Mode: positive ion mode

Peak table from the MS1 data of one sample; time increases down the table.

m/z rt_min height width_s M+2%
346.807 18.00 8.1e0 3 -
145.930 18.01 4.3e1 3 -
301.893 18.02 1.5e1 6 -
447.762 18.02 7.1e0 4 -
125.966 18.03 1.3e1 5 -
185.984 18.03 1.2e1 3 -
236.941 18.03 9.1e0 4 -
126.960 18.04 2.3e1 4 -
285.894 18.04 1.9e1 4 -
155.999 18.04 1.2e1 7 -
511.713 18.04 8.1e0 4 -
318.792 18.05 2.7e1 4 -
131.930 18.05 1.6e1 3 -
125.471 18.05 1.3e1 4 -
238.373 18.05 1.8e1 9 -
306.892 18.05 7.6e0 3 -
100.008 18.05 7.1e0 5 -
145.934 18.06 4.5e1 4 -
117.933 18.06 2.2e1 2 -
108.960 18.06 1.2e1 5 -
525.692 18.06 1.2e1 4 -
380.793 18.06 1.1e1 3 -
138.990 18.06 1.1e1 4 -
206.426 18.06 6.1e0 4 -
480.719 18.07 3.5e1 8 -
143.962 18.07 3.4e1 3 -
217.867 18.07 1.8e1 7 -
299.899 18.07 1.7e1 6 -
112.020 18.08 2.8e1 6 -
180.993 18.08 1.3e1 4 -
143.044 18.08 1.1e1 5 -
496.710 18.08 1.0e1 4 -
101.008 18.08 5.1e0 5 -
512.816 18.09 2.2e1 4 -
285.886 18.10 1.6e1 7 -
260.873 18.11 2.7e1 5 -
149.958 18.11 2.4e1 4 -
201.001 18.11 2.2e1 5 -
183.988 18.11 2.0e1 3 -
597.646 18.11 1.6e1 6 -
